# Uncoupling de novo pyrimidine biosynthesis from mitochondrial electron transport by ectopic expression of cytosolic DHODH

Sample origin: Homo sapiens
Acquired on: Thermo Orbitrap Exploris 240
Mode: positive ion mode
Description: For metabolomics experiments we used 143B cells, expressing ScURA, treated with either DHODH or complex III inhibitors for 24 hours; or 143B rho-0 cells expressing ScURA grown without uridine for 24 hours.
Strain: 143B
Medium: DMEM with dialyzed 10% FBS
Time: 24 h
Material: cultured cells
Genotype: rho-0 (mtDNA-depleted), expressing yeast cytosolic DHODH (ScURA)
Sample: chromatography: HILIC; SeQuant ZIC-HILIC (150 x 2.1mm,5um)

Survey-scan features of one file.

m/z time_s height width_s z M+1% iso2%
312.192 153 2.4e5 4 - - -
532.411 153 2.3e5 4 - - -
231.170 153 2.2e5 4 - - -
130.086 153 2.1e5 6 - - -
89.071 153 2.1e5 5 - - -
116.071 153 2.1e5 7 - - -
246.170 153 2.1e5 4 - - -
392.218 153 2.0e5 5 - - -
509.185 153 1.9e5 4 - - -
288.192 153 1.9e5 5 - - -
231.134 153 1.9e5 3 - - -
466.328 153 1.9e5 6 - - -
508.375 153 1.8e5 4 - - -
242.175 153 1.8e5 3 - - -
196.097 153 1.8e5 4 - - -
260.149 153 1.8e5 4 - - -
253.119 153 1.8e5 4 - - -
449.301 153 1.8e5 4 - - -
246.134 153 1.8e5 5 - - -
263.160 153 1.7e5 3 - - -
200.128 153 1.7e5 7 - - -
91.054 153 1.7e5 28 - - -
216.123 153 1.7e5 4 - - -
200.092 153 1.7e5 4 - - -
257.150 153 1.7e5 4 - - -
217.107 153 1.7e5 6 - - -
158.081 153 1.6e5 4 - - -
252.109 153 1.6e5 4 - - -
363.249 153 1.6e5 7 - - -
302.150 153 1.6e5 4 - - -
142.123 153 1.6e5 7 - - -
269.161 153 1.6e5 4 - - -
183.102 153 1.5e5 5 - - -
365.207 153 1.5e5 7 - - -
187.108 153 1.5e5 7 - - -
182.118 153 1.5e5 7 - - -
97.040 153 1.4e5 7 - - -
278.212 153 1.3e5 3 - - -
279.134 153 1.3e5 3 - - -
210.111 153 1.3e5 4 - - -
148.097 153 1.3e5 6 - - -
218.102 153 1.3e5 4 - - -
285.181 153 1.3e5 5 - - -
120.066 153 1.1e5 7 - - -
342.203 153 1.0e5 10 - - -
186.076 153 1.0e5 3 - - -
312.165 153 1.0e5 24 - - -
185.129 153 1.0e5 5 - - -
113.071 153 9.9e4 6 - - -
288.144 153 9.6e4 8 - - -
329.280 153 8.6e4 4 - - -
159.113 153 8.5e4 5 - - -
284.331 153 7.7e4 13 - - -
190.107 154 9.4e5 14 - - -
271.165 154 9.0e5 5 - - -
150.055 154 5.5e5 4 - - -
156.102 154 4.4e5 7 - - -
194.118 154 3.1e5 176 - - -
203.103 154 3.1e5 6 - - -
271.075 154 3.1e5 5 - - -
879.885 154 1.4e5 4 - - -
128.071 154 1.1e5 15 - - -
141.066 155 5.6e5 12 - - -
134.081 155 1.7e5 7 - - -
90.055 155 1.3e5 10 - - -
377.280 155 9.7e4 6 - - -
225.085 155 8.9e4 5 - - -
117.066 155 8.8e4 5 - - -
754.536 156 1.2e5 12 - - -
276.160 156 6.9e4 5 - - -
194.102 156 1.4e5 8 - - -
315.159 156 6.2e4 10 - - -
145.097 158 6.1e4 10 - - -
194.085 159 1.0e6 9 - - -
304.288 160 1.2e5 17 - - -
122.081 160 8.4e4 78 - - -
210.197 160 7.6e4 21 - - -
213.094 160 6.8e4 8 - - -
128.954 160 6.4e4 10 - - -
402.358 162 2.1e5 27 - - -
305.299 162 1.1e5 18 - - -
663.454 162 7.6e4 24 - - -
270.316 162 7.5e4 62 - - -
254.102 163 1.0e5 10 - - -
178.053 163 7.5e4 20 - - -
435.177 163 7.4e4 17 - - -
413.266 163 6.9e4 9 - - -
240.170 164 8.5e4 5 - - -
279.159 164 7.9e4 21 - - -
146.980 164 6.7e4 14 - - -
150.112 165 7.6e5 18 - - -
164.092 165 2.8e5 12 - - -
90.055 165 2.5e5 6 - - -
299.258 165 7.8e4 14 - - -
194.085 166 1.0e6 7 - - -
279.093 166 8.4e4 18 - - -
304.285 166 6.7e4 12 - - -
304.074 166 6.6e4 21 - - -
209.138 166 6.2e4 58 - - -
220.125 167 1.1e6 14 - - -
